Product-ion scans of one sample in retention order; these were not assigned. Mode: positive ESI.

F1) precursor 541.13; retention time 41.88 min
541.13   100%
226.96   5%
541.38   5%
473.37   3%
67.29   3%
541.45   3%
299.07   3%
285.01   3%
303.07   3%
536.66   3%
504.08   3%
200.95   3%
270.98   3%
295.10   3%
335.09   3%
473.32   3%
541.22   3%
166.08   2%
239.10   2%
240.12   2%
289.15   2%
384.19   2%
481.24   2%
301.07   2%
265.97   2%
537.45   2%

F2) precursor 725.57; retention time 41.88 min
666.50   100%
542.50   80%
667.50   44%
725.58   42%
543.51   31%
146.99   24%
226.96   22%
544.51   10%
447.39   8%
217.93   8%
132.99   8%
304.29   8%
285.11   7%
341.16   7%
502.49   7%
197.97   7%
201.00   7%
242.92   7%
336.94   7%
394.31   7%
93.24   7%
256.96   7%
309.17   7%
313.10   7%
61.03   6%
200.23   6%
228.01   6%
273.19   6%

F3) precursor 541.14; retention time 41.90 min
541.13   100%
158.97   9%
541.40   3%
226.96   3%
497.48   2%
129.99   2%
281.28   2%
537.46   2%
537.05   2%
242.93   2%
273.27   2%
407.23   2%
541.27   2%
135.01   2%
441.27   2%
158.99   2%
227.02   2%
361.05   2%
362.02   2%
537.63   2%
538.42   2%
251.08   2%
302.07   2%
473.30   1%
200.96   1%

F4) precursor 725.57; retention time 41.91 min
666.50   100%
542.50   88%
725.57   57%
543.50   51%
667.50   50%
226.96   30%
146.98   23%
668.50   13%
544.52   11%
685.46   11%
543.45   10%
339.30   9%
129.99   8%
206.05   8%
381.31   8%
309.04   8%
264.28   8%
469.97   8%
569.99   8%
164.99   7%
384.18   7%
397.28   7%
409.15   7%
265.25   7%
268.97   7%
393.30   7%
457.30   7%
474.95   7%

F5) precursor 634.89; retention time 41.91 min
226.96   100%
158.97   16%
362.94   10%
227.96   5%
430.92   3%

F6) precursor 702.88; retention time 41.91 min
184.08   100%
430.92   30%
362.93   26%
226.96   23%
294.94   8%
498.91   8%
185.08   5%
566.91   5%
431.92   3%

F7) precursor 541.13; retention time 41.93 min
541.13   100%
135.00   5%
226.96   3%
129.99   3%
272.00   2%
361.35   2%
146.99   2%
158.97   2%
281.31   2%
503.51   2%
224.07   2%
265.97   2%
300.07   2%
533.43   2%
119.07   2%
202.96   2%
256.15   2%
271.01   2%
360.04   2%
271.32   2%
197.99   1%
239.10   1%
471.31   1%
303.05   1%
537.63   1%
90.98   1%
200.95   1%
299.07   1%

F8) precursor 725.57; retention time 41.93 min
666.50   100%
542.50   64%
667.51   57%
725.58   48%
668.51   33%
543.51   28%
226.96   23%
544.51   22%
146.98   20%
362.93   13%
685.46   11%
117.10   8%
277.29   8%
333.17   8%
409.17   8%
120.97   7%
158.97   7%
687.37   7%
184.08   7%
264.27   7%
216.93   7%
267.21   7%
276.05   7%
305.25   7%
404.98   7%
410.87   7%
294.95   6%
311.27   6%

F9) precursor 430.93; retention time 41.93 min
158.97   100%
90.98   16%
226.96   13%
429.32   11%
311.29   11%
428.32   10%
268.27   9%
159.97   8%
137.34   7%
281.94   7%
116.62   6%
310.29   6%
115.05   6%
167.11   6%
119.23   6%
309.28   6%
160.98   6%
227.96   6%
393.31   6%
228.96   5%

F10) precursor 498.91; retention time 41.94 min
158.97   100%
226.96   89%
90.98   8%
159.97   8%
227.96   6%
496.57   6%
133.18   5%
89.15   5%
495.61   5%
366.89   5%
228.96   5%
68.43   4%
176.98   4%
495.57   4%
381.29   3%

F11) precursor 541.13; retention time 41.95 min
541.13   100%
226.96   5%
301.07   4%
158.97   3%
197.98   3%
242.93   3%
539.43   3%
149.05   2%
417.03   2%
111.05   2%
191.04   2%
284.06   2%
530.80   2%
538.46   2%
270.98   2%
418.04   2%
541.44   2%
132.99   2%
300.07   2%
399.16   2%
541.38   2%
167.07   2%
169.05   2%
225.06   2%
328.97   2%
265.97   2%
299.07   1%
129.99   1%

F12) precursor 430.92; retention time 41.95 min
158.97   100%
226.96   24%
429.33   15%
90.98   11%
159.97   9%
319.29   7%
311.30   6%
61.68   6%
158.94   6%
70.47   5%
281.18   5%
92.25   5%

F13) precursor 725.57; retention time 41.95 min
666.50   100%
725.58   78%
542.50   73%
667.50   49%
543.51   23%
226.96   20%
146.99   17%
265.97   13%
393.31   11%
668.51   11%
723.59   11%
431.93   10%
669.52   10%
534.73   10%
667.44   9%
337.27   9%
438.96   9%
685.43   9%
184.08   8%
521.52   8%
723.52   8%
280.26   8%
336.26   8%
455.35   8%
666.61   8%
206.06   8%
430.91   8%
685.48   8%

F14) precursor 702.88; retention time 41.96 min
184.08   100%
430.92   33%
226.96   31%
362.94   28%
185.08   12%
294.95   11%
498.91   5%
158.97   4%
566.91   4%
431.93   4%

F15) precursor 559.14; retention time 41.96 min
559.15   100%
559.53   14%
218.92   8%
557.10   8%
431.13   6%
556.41   6%
287.22   6%
135.80   5%
285.11   5%
366.91   5%
226.95   5%
460.81   5%
472.32   5%
499.32   5%
526.34   5%
557.46   5%
158.97   5%
231.07   5%
357.15   5%
363.25   5%
379.92   5%
559.27   5%
557.33   4%
559.37   4%

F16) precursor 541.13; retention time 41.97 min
541.13   100%
283.06   3%
541.38   3%
392.47   2%
217.12   2%
221.09   2%
302.26   2%
158.97   2%
303.06   2%
466.81   2%
132.99   2%
146.98   2%
267.99   2%
346.97   2%
148.07   2%
302.06   2%
399.35   2%
441.30   2%
74.25   2%
130.00   2%
130.99   2%
135.00   2%
149.05   2%
226.96   2%
423.89   2%
539.37   2%
471.34   2%
299.07   1%

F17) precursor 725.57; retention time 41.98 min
666.50   100%
542.51   84%
725.57   64%
667.50   62%
543.51   31%
146.98   28%
226.96   13%
520.55   13%
393.30   12%
668.51   10%
337.29   10%
203.19   9%
137.61   8%
359.28   8%
479.19   8%
498.93   8%
133.00   8%
259.16   8%
394.32   8%
664.33   7%
104.11   7%
160.01   7%
280.27   7%
378.29   7%
465.24   7%
483.37   7%
583.47   7%
721.65   7%

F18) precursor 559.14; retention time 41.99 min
559.15   100%
559.53   11%
226.95   8%
559.42   6%
122.10   5%
158.97   5%
557.10   5%
216.93   4%
223.07   4%
321.01   4%
552.80   4%
357.15   4%
90.98   4%
312.33   4%
352.92   4%
272.29   4%
409.15   4%
478.44   4%
353.10   3%
557.42   3%
227.96   3%

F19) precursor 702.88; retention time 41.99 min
184.08   100%
430.93   38%
362.94   25%
226.96   22%
294.94   8%
185.08   8%
498.92   6%
158.97   5%
431.93   3%

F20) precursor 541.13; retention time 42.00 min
541.13   100%
158.96   8%
226.95   5%
129.99   3%
270.23   3%
357.10   3%
301.07   3%
151.04   2%
287.10   2%
263.05   2%
298.35   2%
423.26   2%
151.12   2%
299.07   2%
468.53   2%
97.64   2%
281.06   2%
286.01   2%
359.04   2%
536.83   2%
538.29   2%
146.99   2%
259.12   2%
326.13   2%
499.40   2%
537.40   2%
541.02   2%
541.31   2%

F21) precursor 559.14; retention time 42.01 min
559.15   100%
226.95   16%
559.40   11%
559.54   8%
122.96   8%
216.93   7%
375.16   7%
557.54   6%
556.97   6%
357.16   6%
409.16   6%
230.93   5%

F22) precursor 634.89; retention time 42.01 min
226.96   100%
158.97   17%
362.93   12%
294.95   6%
227.96   4%

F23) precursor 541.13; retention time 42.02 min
541.13   100%
158.97   4%
301.07   3%
541.46   2%
226.96   2%
200.96   2%
539.43   2%
237.10   2%
282.29   2%
264.28   2%
285.05   2%
474.30   2%
539.49   2%
91.06   1%
132.99   1%
226.31   1%
495.19   1%
195.00   1%
541.32   1%
209.05   1%
538.46   1%
539.36   1%
540.97   1%
131.00   1%
149.06   1%
299.07   1%
535.01   1%
151.05   1%

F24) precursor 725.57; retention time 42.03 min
666.50   100%
542.51   64%
725.57   63%
543.51   27%
667.51   22%
226.96   18%
668.50   18%
146.98   15%
104.11   12%
158.97   8%
394.30   8%
242.92   8%
362.94   8%
184.07   8%
193.08   8%
67.82   7%
488.87   7%
156.94   7%
206.06   7%
425.26   7%
106.95   6%
149.13   6%
258.16   6%
264.27   6%
336.27   6%
593.21   6%
723.51   6%
393.30   6%

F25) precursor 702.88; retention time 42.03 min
184.08   100%
430.92   29%
226.96   28%
362.94   21%
498.91   7%
158.97   6%
431.93   6%
185.08   5%
294.94   5%
566.91   3%

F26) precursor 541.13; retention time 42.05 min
541.13   100%
541.39   4%
226.96   2%
211.02   2%
147.00   1%
225.07   1%
439.30   1%
301.06   1%
527.37   1%
287.01   1%
395.86   1%
423.33   1%
537.98   1%
299.08   1%
162.95   1%
538.47   1%
541.05   1%
109.11   1%
198.96   1%
202.85   1%
257.15   1%
282.05   1%
300.07   1%
200.96   1%
346.99   1%
539.60   1%
135.01   1%
265.98   1%

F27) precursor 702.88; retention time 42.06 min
184.08   100%
226.96   43%
362.94   16%
185.08   7%
294.95   5%
430.93   4%
158.97   3%

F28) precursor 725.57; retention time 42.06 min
666.50   100%
725.58   49%
542.50   42%
667.50   32%
226.96   23%
543.51   22%
668.51   16%
146.98   12%
362.93   8%
544.51   8%
685.46   7%
545.53   7%
104.11   6%
498.92   6%
347.29   6%
686.68   6%
227.10   6%
660.85   6%
725.24   6%
495.66   5%
520.52   5%
223.14   5%
317.20   5%
337.28   5%
386.26   5%
543.45   5%
666.77   5%
723.36   5%

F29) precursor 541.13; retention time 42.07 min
541.13   100%
200.95   2%
541.35   2%
153.02   2%
221.09   2%
343.02   2%
168.06   2%
240.12   2%
361.03   2%
530.06   2%
148.98   1%
283.06   1%
285.01   1%
379.92   1%
418.04   1%
148.06   1%
149.07   1%
158.97   1%
301.07   1%
527.54   1%
130.99   1%
197.98   1%
520.75   1%
539.41   1%
135.00   1%
226.95   1%
345.20   1%
345.97   1%

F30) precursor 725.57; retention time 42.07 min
666.50   100%
542.50   81%
725.57   61%
667.50   57%
543.51   42%
668.50   25%
226.96   24%
146.99   21%
104.11   15%
542.59   12%
725.35   10%
109.11   9%
135.08   9%
133.09   9%
184.08   9%
430.96   9%
502.50   9%
215.14   8%
392.59   8%
467.32   8%
141.09   8%
541.11   8%
722.52   8%
135.55   7%
166.00   7%
197.97   7%
447.37   7%
591.51   7%

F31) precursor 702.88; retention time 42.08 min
184.08   100%
226.96   40%
362.94   11%
185.08   6%
158.97   6%
430.92   4%
294.95   3%

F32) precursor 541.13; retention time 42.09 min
541.13   100%
158.97   5%
503.62   2%
200.96   2%
193.34   2%
403.25   2%
541.22   2%
171.07   2%
151.05   1%
242.94   1%
129.99   1%
163.16   1%
174.10   1%
271.18   1%
281.06   1%
293.00   1%
382.36   1%
167.06   1%
285.18   1%
302.07   1%
541.07   1%
154.98   1%
259.13   1%
287.01   1%
337.18   1%
135.00   1%
300.08   1%
226.96   1%

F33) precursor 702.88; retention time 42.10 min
184.08   100%
430.92   44%
362.94   27%
226.96   26%
185.08   6%
294.95   6%
498.92   6%
158.97   5%
431.93   4%
186.08   3%
364.94   3%
566.90   3%

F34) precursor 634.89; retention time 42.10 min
226.96   100%
158.97   25%
362.94   15%
294.95   5%
228.96   5%
227.96   5%
430.92   5%
159.97   4%

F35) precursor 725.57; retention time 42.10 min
542.50   100%
666.50   90%
725.58   66%
667.51   46%
543.51   26%
544.51   18%
146.99   17%
668.52   15%
226.96   14%
430.92   13%
591.51   9%
353.32   9%
492.32   9%
502.50   8%
297.28   8%
388.30   8%
159.15   8%
447.93   8%
249.20   7%
268.97   7%
378.91   7%
542.34   7%
685.43   7%
723.16   7%
723.51   7%
206.07   6%
393.30   6%
520.52   6%

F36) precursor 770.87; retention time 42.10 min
226.96   100%
362.93   67%
430.93   28%
158.97   21%
294.94   16%
164.01   10%
498.91   9%
363.94   9%
702.90   5%
706.19   5%
92.80   4%
568.92   4%
228.98   4%
250.27   4%
198.00   4%
373.25   4%
122.39   3%
141.84   3%
566.90   3%
226.73   3%
228.96   3%
365.95   3%
434.91   3%
129.99   3%
227.01   3%
270.99   3%
331.21   3%
399.09   3%

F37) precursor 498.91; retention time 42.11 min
158.97   100%
226.96   90%
90.98   13%
159.97   6%
497.38   6%
116.88   4%
161.02   4%
158.93   4%
227.96   4%
250.88   4%
354.27   4%
264.26   4%
267.07   4%
47.90   3%
360.34   3%
162.95   3%
496.58   3%
154.97   3%
230.94   3%
299.93   3%
319.02   3%
495.58   3%

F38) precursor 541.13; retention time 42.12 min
541.13   100%
226.95   5%
129.99   5%
158.97   4%
267.07   2%
438.80   2%
541.04   2%
209.12   2%
282.29   2%
503.47   2%
136.01   2%
300.11   2%
268.97   2%
538.65   2%
149.06   1%
337.25   1%
473.44   1%
539.35   1%
146.99   1%
167.06   1%
270.98   1%
200.95   1%
538.32   1%
541.39   1%
541.30   1%
539.40   1%

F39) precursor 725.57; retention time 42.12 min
666.50   100%
542.50   43%
725.57   36%
667.50   30%
146.98   18%
226.95   15%
543.50   15%
520.52   11%
668.50   10%
104.11   8%
479.32   8%
294.94   7%
265.96   7%
458.55   6%
90.98   6%
207.05   6%
287.20   6%
399.26   6%
502.50   6%
536.89   6%
593.87   6%
685.46   6%
725.49   6%
158.97   6%
193.01   6%
242.92   6%
338.28   6%
567.45   6%

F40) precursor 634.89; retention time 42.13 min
226.96   100%
158.97   21%
362.94   11%
294.95   7%
228.96   5%
227.96   4%
283.27   3%

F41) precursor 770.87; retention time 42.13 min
226.96   100%
362.94   54%
430.92   31%
158.97   16%
498.91   11%
294.94   10%
566.90   6%
227.96   6%
431.92   5%
363.94   5%
226.60   5%
228.96   5%
364.99   5%
228.98   4%
265.97   3%
98.68   3%
120.97   3%
180.98   3%
667.50   3%

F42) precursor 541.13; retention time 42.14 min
541.13   100%
158.97   7%
129.99   4%
226.96   3%
301.07   2%
541.23   2%
301.09   2%
205.09   2%
242.94   2%
106.40   2%
149.07   2%
130.99   2%
344.03   2%
351.16   2%
151.05   2%
347.97   2%
525.10   2%
283.28   1%
377.03   1%
539.33   1%
383.37   1%
483.40   1%
539.40   1%
418.06   1%
357.09   1%
273.19   1%

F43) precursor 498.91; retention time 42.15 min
158.97   100%
226.96   47%
90.98   17%
159.98   8%
48.12   4%
63.55   4%
496.83   4%
154.36   4%
158.86   4%
118.03   4%
191.09   4%
223.13   4%
366.31   4%
137.01   4%
149.32   4%
176.98   4%
100.18   3%
227.97   3%
160.97   3%
171.09   3%
433.20   3%

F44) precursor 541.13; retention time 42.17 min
541.13   100%
200.96   3%
158.97   3%
362.03   2%
109.10   2%
167.06   2%
209.02   2%
284.27   2%
540.95   2%
271.15   1%
434.97   1%
267.21   1%
539.42   1%
223.07   1%
299.07   1%
226.96   1%
302.07   1%
417.04   1%
283.06   1%
537.45   1%

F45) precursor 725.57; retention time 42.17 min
666.50   100%
542.51   47%
725.58   44%
146.99   28%
667.51   28%
543.51   16%
226.96   13%
362.94   11%
668.51   10%
430.92   7%
544.51   7%
685.46   7%
657.51   7%
260.16   7%
337.29   6%
666.35   6%
723.46   6%
422.20   6%
523.39   6%
165.00   5%
265.97   5%
359.30   5%
583.43   5%
722.50   5%
184.08   5%
393.30   5%
721.52   5%
655.57   4%

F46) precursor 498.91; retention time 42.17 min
158.97   100%
226.96   85%
105.04   5%
175.02   5%
143.20   4%
159.97   4%
160.99   4%
198.94   4%
120.97   4%
176.97   4%
497.39   4%
120.35   4%
155.22   4%
220.17   4%
228.97   4%
237.11   4%
275.13   4%
90.98   3%

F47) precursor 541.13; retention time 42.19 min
541.13   100%
132.99   4%
135.01   4%
226.96   2%
541.51   2%
158.97   2%
200.95   2%
541.45   2%
270.97   2%
141.11   2%
225.06   2%
359.22   2%
478.29   2%
227.04   1%
299.07   1%
266.94   1%
129.99   1%
283.05   1%
361.03   1%

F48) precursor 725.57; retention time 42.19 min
666.50   100%
542.50   60%
667.51   56%
725.57   53%
543.50   25%
226.95   20%
146.99   17%
668.50   13%
544.51   11%
338.99   9%
685.42   9%
447.94   9%
146.92   8%
545.01   8%
363.92   8%
520.51   8%
89.92   7%
193.09   7%
301.21   7%
725.74   7%
287.20   7%
294.95   7%
339.32   6%
480.45   6%
524.35   6%
524.51   6%
521.53   6%
502.51   6%

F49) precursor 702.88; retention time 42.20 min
184.08   100%
226.96   41%
362.94   10%
430.92   5%
185.08   5%
294.94   3%
158.97   3%

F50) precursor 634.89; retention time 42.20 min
226.96   100%
158.97   31%
362.94   11%
430.93   6%
227.96   4%
294.95   4%
90.98   4%

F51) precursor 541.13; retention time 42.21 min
541.13   100%
200.95   4%
226.96   3%
538.41   3%
483.41   2%
151.04   2%
361.05   2%
300.05   2%
340.31   2%
184.09   2%
242.93   2%
223.09   2%
129.99   2%
158.96   2%
171.07   2%
449.72   2%
538.50   2%
207.04   2%
265.97   2%
361.19   2%
135.00   2%
141.05   2%
539.51   2%
301.07   2%
541.30   1%
299.07   1%

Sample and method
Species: Homo sapiens
Instrument: maXis
Sample: material: sputum; method: maXis instrument, HPLC; clinical group: non-CF healthy
Project: CF sputum HPLC CF v non-CF maxis
